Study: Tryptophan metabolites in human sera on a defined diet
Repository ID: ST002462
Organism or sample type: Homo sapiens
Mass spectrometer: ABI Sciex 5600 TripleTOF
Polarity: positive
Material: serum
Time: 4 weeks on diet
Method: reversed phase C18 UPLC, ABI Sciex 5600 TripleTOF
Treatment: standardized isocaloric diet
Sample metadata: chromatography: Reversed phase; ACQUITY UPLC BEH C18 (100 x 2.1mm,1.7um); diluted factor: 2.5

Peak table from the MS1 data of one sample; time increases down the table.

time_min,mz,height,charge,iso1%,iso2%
17.14,113.142,7.4e2,1,10,-
17.14,373.317,2.7e2,-,-,-
17.14,481.311,2.1e2,-,-,-
17.14,280.293,1.7e2,-,-,-
17.14,390.093,1.2e2,-,-,-
17.14,477.418,8.1e1,-,-,-
17.14,365.184,7.1e1,-,-,-
17.17,309.315,1.9e2,-,-,-
17.17,215.149,1.1e2,-,-,-
17.17,145.968,7.6e1,-,-,-
17.17,342.195,6.6e1,-,-,-
17.17,381.789,6.1e1,-,-,-
17.21,451.431,4.3e2,-,-,-
17.21,441.351,3.6e2,-,-,-
17.21,465.416,2.0e2,-,-,-
17.21,273.199,1.3e2,-,-,-
17.21,393.258,1.2e2,-,-,-
17.21,396.877,1.1e2,-,-,-
17.21,385.387,1.1e2,-,-,-
17.21,395.372,1.0e2,-,-,-
17.21,331.249,6.4e1,-,-,-
17.21,257.278,6.2e1,-,-,-
17.21,165.108,6.1e1,-,-,-
17.21,183.121,6.0e1,-,-,-
17.25,375.332,4.3e2,1,33,-
17.25,188.073,1.1e2,-,-,-
17.25,403.828,1.1e2,-,-,-
17.25,408.798,1.1e2,-,-,-
17.25,220.204,1.0e2,-,-,-
17.25,327.236,7.6e1,-,-,-
17.29,285.158,2.8e2,-,-,-
17.29,293.173,2.2e2,-,-,-
17.29,385.362,2.2e2,-,-,-
17.29,301.178,2.2e2,-,-,-
17.29,239.114,1.5e2,-,-,-
17.29,381.319,1.4e2,-,-,-
17.29,353.262,1.4e2,-,-,-
17.29,229.166,1.3e2,-,-,-
17.29,207.158,1.2e2,-,-,-
17.29,164.160,1.1e2,-,-,-
17.29,258.127,1.1e2,-,-,-
17.29,255.226,1.1e2,-,-,-
17.29,242.140,9.1e1,-,-,-
17.29,334.206,6.7e1,-,-,-
17.29,115.104,5.9e1,-,-,-
17.33,299.173,7.1e2,-,-,-
17.33,311.331,2.9e2,-,-,-
17.33,300.178,2.5e2,-,-,-
17.33,283.141,1.6e2,-,-,-
17.33,406.796,9.6e1,-,-,-
17.33,317.187,9.0e1,-,-,-
17.33,420.806,6.5e1,-,-,-
17.33,213.168,6.2e1,-,-,-
17.33,196.126,4.2e1,-,-,-
17.37,461.383,6.0e2,1,50,-
17.37,311.329,4.9e2,1,27,-
17.37,351.291,4.0e2,-,-,-
17.37,319.230,3.6e2,-,-,-
17.37,439.396,3.4e2,-,-,-
17.37,293.317,3.0e2,-,-,-
17.37,421.380,2.4e2,-,-,-
17.37,395.365,2.1e2,-,-,-
17.37,396.373,1.9e2,-,-,-
17.37,469.372,1.7e2,-,-,-
17.37,341.344,1.6e2,-,-,-
17.37,367.343,1.5e2,-,-,-
17.37,365.307,1.4e2,-,-,-
17.37,424.827,1.3e2,-,-,-
17.37,283.204,1.3e2,-,-,-
17.37,355.151,1.1e2,-,-,-
17.37,323.185,1.0e2,-,-,-
17.37,400.809,9.2e1,-,-,-
17.37,349.327,9.1e1,-,-,-
17.37,207.197,8.3e1,-,-,-
17.37,227.226,7.2e1,-,-,-
17.37,253.205,6.8e1,-,-,-
17.37,163.092,5.1e1,-,-,-
17.40,223.193,2.0e2,-,-,-
17.40,123.110,1.8e2,-,-,-
17.40,251.223,1.2e2,-,-,-
17.40,261.156,1.1e2,-,-,-
17.40,51.013,9.5e1,-,-,-
17.40,171.097,7.7e1,-,-,-
17.40,297.199,6.6e1,-,-,-
17.40,403.327,5.9e1,-,-,-
17.40,84.050,5.3e1,-,-,-
17.44,295.186,1.5e2,-,-,-
17.44,310.345,8.8e1,-,-,-
17.48,265.282,6.0e2,1,20,-
17.48,304.295,2.8e2,-,-,-
17.48,373.256,2.6e2,-,-,-
17.48,281.422,1.5e2,-,-,-
17.48,406.384,8.0e1,-,-,-
17.48,57.056,7.4e1,-,-,-
17.48,185.095,5.5e1,-,-,-
17.52,495.391,5.0e2,1,43,23
17.52,427.298,3.5e2,-,-,-
17.52,455.389,2.2e2,1,29,-
17.52,247.269,2.2e2,-,-,-
17.52,415.405,1.7e2,1,43,-
17.52,359.337,1.4e2,-,-,-
17.52,443.365,1.0e2,-,-,-
17.52,437.342,7.7e1,-,-,-
17.56,219.234,4.0e2,-,-,-
17.56,409.339,2.5e2,1,29,-
17.56,95.093,1.5e2,-,-,-
17.56,352.221,1.3e2,-,-,-
17.56,199.190,1.2e2,-,-,-
17.56,185.173,1.0e2,-,-,-
17.56,239.113,9.6e1,-,-,-
17.56,402.818,9.0e1,-,-,-
17.56,181.177,8.5e1,-,-,-
17.56,175.165,7.5e1,-,-,-
17.56,157.137,6.9e1,-,-,-
17.56,147.129,6.7e1,-,-,-
17.56,123.127,5.8e1,-,-,-
17.56,268.131,5.4e1,-,-,-
17.56,153.106,5.0e1,-,-,-
17.56,368.383,3.4e1,-,-,-
17.60,491.433,5.5e2,-,-,-
17.60,493.448,3.4e2,-,-,-
17.60,433.417,3.3e2,-,-,-
17.60,405.380,2.7e2,2,54,-
17.60,452.437,2.5e2,-,-,-
17.60,384.372,2.3e2,-,-,-
17.60,475.399,2.2e2,-,-,-
17.60,311.183,2.0e2,-,-,-
17.60,495.470,1.8e2,-,-,-
17.60,435.398,1.7e2,-,-,-
17.60,394.340,1.7e2,-,-,-
17.60,471.405,1.5e2,-,-,-
17.60,480.394,1.3e2,-,-,-
17.60,457.415,1.1e2,-,-,-
17.60,297.275,1.1e2,-,-,-
17.60,277.210,6.7e1,-,-,-
17.60,182.980,5.0e1,-,-,-
17.60,240.220,4.5e1,-,-,-
17.63,313.181,1.7e2,-,-,-
17.63,385.350,1.6e2,-,-,-
17.63,396.875,1.2e2,-,-,-
17.63,384.793,7.4e1,-,-,-
17.63,179.161,7.0e1,-,-,-
17.63,229.223,6.3e1,-,-,-
17.67,433.385,4.1e2,1,26,-
17.67,401.350,1.2e2,-,-,-
17.67,363.847,9.8e1,-,-,-
17.67,271.218,8.5e1,-,-,-
17.67,375.332,8.3e1,-,-,-
17.71,451.359,1.1e2,-,-,-
17.71,438.347,9.4e1,-,-,-
17.71,409.798,7.4e1,-,-,-
17.71,358.343,7.0e1,-,-,-
17.71,295.263,6.8e1,-,-,-
17.71,158.977,6.7e1,-,-,-
17.71,422.807,5.8e1,-,-,-
17.75,313.312,5.5e2,-,-,-
17.75,305.189,5.0e2,1,13,-
17.75,331.323,4.3e2,-,-,-
17.75,195.122,2.8e2,-,-,-
17.75,263.265,2.2e2,-,-,-
17.75,257.275,2.0e2,-,-,-
17.75,485.379,1.6e2,-,-,-
17.75,321.275,1.2e2,-,-,-
17.75,351.345,1.1e2,-,-,-
17.75,488.423,1.1e2,-,-,-
17.75,234.117,1.0e2,-,-,-
17.75,409.302,1.0e2,-,-,-
17.75,183.120,8.8e1,-,-,-
17.75,401.313,8.7e1,-,-,-
17.75,311.185,8.3e1,-,-,-
17.75,158.170,8.2e1,-,-,-
17.75,266.205,7.0e1,-,-,-
17.75,157.099,6.3e1,-,-,-
17.75,194.137,6.2e1,-,-,-
17.75,145.136,5.2e1,-,-,-
17.79,477.451,1.1e2,-,-,-
17.79,405.820,8.1e1,-,-,-
17.79,88.119,4.6e1,-,-,-
17.79,102.136,4.3e1,-,-,-
17.83,379.363,2.4e2,-,-,-
17.83,430.372,1.1e2,-,-,-
17.83,297.277,1.0e2,-,-,-
17.83,488.412,8.9e1,-,-,-
17.83,397.381,8.7e1,-,-,-
17.83,229.241,7.5e1,-,-,-
17.83,393.261,7.0e1,-,-,-
17.83,285.311,6.7e1,-,-,-
17.83,421.307,6.1e1,-,-,-
17.86,386.814,8.1e1,-,-,-
17.86,309.166,5.5e1,-,-,-
17.86,97.962,5.2e1,-,-,-
17.90,354.343,1.2e2,-,-,-
17.90,417.348,1.1e2,-,-,-
17.90,428.301,9.1e1,-,-,-
17.90,445.172,6.3e1,-,-,-
17.94,251.154,7.1e1,-,-,-
17.94,81.076,4.1e1,-,-,-
17.98,491.434,4.2e2,1,46,-
17.98,469.444,2.6e2,-,-,-
17.98,481.374,2.4e2,-,-,-
17.98,207.162,8.2e1,-,-,-
17.98,477.377,6.4e1,-,-,-
17.98,407.362,5.4e1,-,-,-
18.02,221.177,3.0e2,-,-,-
18.02,235.194,2.6e2,-,-,-
18.02,361.210,1.7e2,-,-,-
18.02,167.124,1.1e2,-,-,-
18.02,343.235,1.0e2,-,-,-
18.02,497.490,1.0e2,-,-,-
18.02,102.100,5.6e1,-,-,-
18.06,475.437,2.1e2,-,-,-
18.06,452.443,2.1e2,-,-,-
18.06,395.374,1.4e2,-,-,-
18.06,403.402,1.4e2,-,-,-
18.06,387.310,1.3e2,-,-,-
18.06,262.182,1.1e2,-,-,-
18.06,369.346,1.1e2,-,-,-
18.06,391.402,1.0e2,-,-,-
18.06,365.343,9.7e1,-,-,-
18.06,336.167,7.0e1,-,-,-
18.09,54.035,1.9e2,-,-,-
18.09,445.382,1.2e2,-,-,-
18.09,372.317,5.8e1,-,-,-
18.13,177.145,3.2e2,-,-,-
18.13,479.456,2.4e2,-,-,-
18.13,371.270,2.2e2,-,-,-
18.13,396.375,2.0e2,-,-,-
18.13,214.203,1.7e2,-,-,-
18.13,277.248,1.6e2,-,-,-
18.13,306.200,1.4e2,-,-,-
18.13,384.345,1.1e2,-,-,-
18.13,355.147,1.1e2,-,-,-
18.13,242.311,1.1e2,-,-,-
18.13,492.431,1.0e2,-,-,-
18.13,267.152,9.4e1,-,-,-
18.13,213.168,9.2e1,-,-,-
18.13,356.842,8.9e1,-,-,-
18.13,185.133,7.2e1,-,-,-
18.13,327.118,6.7e1,-,-,-
18.13,368.226,5.5e1,-,-,-
18.17,353.342,4.4e2,2,68,-
18.17,427.300,3.2e2,-,-,-
18.17,389.312,1.1e2,-,-,-
18.17,377.366,1.0e2,-,-,-
18.21,457.407,6.1e2,1,35,-
18.21,496.480,2.8e2,-,-,-
18.21,407.799,2.7e2,2,56,-
18.21,381.420,2.6e2,1,35,-
18.21,303.252,2.4e2,-,-,-
18.21,400.810,1.9e2,-,-,-
18.21,406.799,1.8e2,-,-,-
18.21,429.315,1.7e2,-,-,-
18.21,393.256,1.6e2,-,-,-
18.21,339.384,1.6e2,-,-,-
18.21,359.342,1.4e2,-,-,-
18.21,406.301,1.3e2,-,-,-
18.21,358.351,1.1e2,-,-,-
18.21,465.503,8.5e1,-,-,-
18.21,225.207,7.9e1,-,-,-
18.21,398.390,7.8e1,-,-,-
18.21,325.202,7.5e1,-,-,-
18.21,367.400,6.7e1,-,-,-
18.21,242.150,6.2e1,-,-,-
18.21,397.432,6.2e1,-,-,-
18.21,455.422,6.0e1,-,-,-
18.21,344.330,5.3e1,-,-,-
18.21,395.344,3.9e1,-,-,-
18.25,413.373,1.9e2,-,-,-
18.25,341.346,9.9e1,-,-,-
18.25,350.295,7.5e1,-,-,-
18.25,221.141,6.8e1,-,-,-
18.25,158.978,6.8e1,-,-,-
18.29,338.382,3.3e2,-,-,-
18.29,299.294,1.5e2,-,-,-
18.29,487.358,1.2e2,-,-,-
18.29,397.378,1.0e2,-,-,-
18.32,319.300,3.5e2,1,28,-
18.32,403.405,8.6e1,-,-,-
18.32,251.154,6.3e1,-,-,-
18.32,401.307,5.7e1,-,-,-
18.32,165.107,5.7e1,-,-,-
18.36,447.436,1.8e2,-,-,-
18.40,171.098,5.5e1,-,-,-
18.40,389.387,3.3e1,-,-,-
18.44,270.309,6.6e2,-,-,-
18.44,319.232,5.9e2,-,-,-
18.44,197.174,5.6e2,-,-,-
18.44,211.191,5.0e2,-,-,-
18.44,429.425,4.6e2,1,46,-
18.44,193.179,4.4e2,-,-,-
18.44,385.393,4.1e2,-,-,-
18.44,225.209,4.0e2,-,-,-
18.44,207.196,3.7e2,-,-,-
18.44,183.156,3.5e2,-,-,-
18.44,185.173,3.5e2,-,-,-
18.44,393.250,3.5e2,-,-,-
18.44,271.312,3.3e2,-,-,-
18.44,179.161,3.1e2,-,-,-
18.44,421.382,3.0e2,-,-,-
18.44,467.419,2.9e2,-,-,-
18.44,125.143,2.9e2,-,-,-
18.44,171.155,2.9e2,-,-,-
18.44,97.109,2.6e2,-,-,-
18.44,111.126,2.5e2,-,-,-
18.44,199.189,2.5e2,-,-,-
18.44,157.138,2.4e2,-,-,-
18.44,339.329,2.3e2,-,-,-
18.44,147.130,2.2e2,-,-,-
18.44,334.200,2.1e2,-,-,-
18.44,395.378,2.1e2,-,-,-
18.44,175.166,2.1e2,-,-,-
18.44,450.421,2.0e2,-,-,-
18.44,161.148,1.9e2,-,-,-
18.44,300.241,1.8e2,-,-,-
18.44,407.392,1.7e2,-,-,-
18.44,355.153,1.7e2,-,-,-
18.44,151.126,1.6e2,-,-,-
18.44,429.304,1.5e2,-,-,-
18.44,417.421,1.3e2,-,-,-
18.44,385.334,1.3e2,-,-,-
18.44,335.206,1.2e2,-,-,-
18.44,203.201,1.2e2,-,-,-
18.44,442.355,1.2e2,-,-,-
18.44,95.093,1.1e2,-,-,-
18.44,139.124,1.1e2,-,-,-
18.44,324.363,1.1e2,-,-,-
18.44,496.396,1.1e2,-,-,-
18.44,121.112,1.1e2,-,-,-
18.44,258.129,9.4e1,-,-,-
18.44,355.113,8.6e1,-,-,-
18.44,97.073,8.0e1,-,-,-
18.44,150.040,8.0e1,-,-,-
18.44,400.368,7.8e1,-,-,-
18.44,123.128,6.8e1,-,-,-
18.48,322.302,2.2e2,-,-,-
18.48,181.177,1.8e2,-,-,-
18.48,163.164,1.8e2,-,-,-
18.48,135.129,1.6e2,-,-,-
18.48,189.183,1.6e2,-,-,-
18.48,155.122,1.3e2,-,-,-
18.48,153.105,6.4e1,-,-,-
18.48,227.224,6.0e1,-,-,-
18.48,185.100,5.8e1,-,-,-
18.55,237.136,7.6e1,-,-,-
18.55,169.103,6.1e1,-,-,-
18.55,299.255,4.5e1,-,-,-
18.55,477.369,4.5e1,-,-,-
18.59,385.355,1.4e2,-,-,-
18.59,445.392,7.7e1,-,-,-
18.63,367.353,1.9e2,-,-,-
18.67,467.428,2.2e2,-,-,-
18.71,405.882,7.8e1,-,-,-
18.71,280.194,6.6e1,-,-,-
18.71,367.862,6.4e1,-,-,-
18.71,102.136,5.0e1,-,-,-
18.75,473.402,1.5e2,-,-,-
18.75,496.405,1.2e2,-,-,-
18.75,451.432,1.1e2,-,-,-
18.75,395.439,1.0e2,-,-,-
18.75,327.241,8.5e1,-,-,-
18.75,178.177,7.5e1,-,-,-
18.75,271.180,5.3e1,-,-,-
18.75,291.262,5.1e1,-,-,-
18.78,417.426,4.8e1,-,-,-
18.78,363.118,3.9e1,-,-,-
18.82,463.395,1.9e2,-,-,-
18.82,251.228,1.7e2,-,-,-
18.82,473.410,1.6e2,-,-,-
18.82,441.414,1.6e2,-,-,-
18.82,303.258,1.2e2,-,-,-
18.82,283.295,1.1e2,-,-,-
18.82,443.353,7.2e1,-,-,-
18.82,372.367,6.9e1,-,-,-
18.82,359.332,5.3e1,-,-,-
18.86,196.124,5.4e1,-,-,-
18.86,144.078,4.5e1,-,-,-
18.86,139.088,4.2e1,-,-,-
18.90,471.406,1.4e2,-,-,-
18.90,433.419,1.3e2,-,-,-
18.90,457.403,1.0e2,-,-,-
18.90,465.410,9.0e1,-,-,-
18.90,379.363,5.1e1,-,-,-
18.94,125.103,9.4e1,-,-,-
18.94,226.975,5.8e1,-,-,-
18.94,57.056,5.0e1,-,-,-
18.98,391.821,4.6e2,-,-,-
18.98,305.192,4.4e2,-,-,-
18.98,404.330,4.0e2,2,43,-
18.98,421.308,2.7e2,1,35,-
18.98,384.368,2.7e2,-,-,-
18.98,387.309,2.1e2,-,-,-
18.98,383.344,2.0e2,-,-,-
18.98,403.324,1.9e2,-,-,-
18.98,431.404,1.7e2,-,-,-
18.98,275.194,1.6e2,-,-,-
18.98,239.116,1.6e2,-,-,-
18.98,468.438,1.6e2,-,-,-
18.98,385.365,1.5e2,-,-,-
18.98,270.311,1.2e2,-,-,-
18.98,271.294,1.2e2,-,-,-
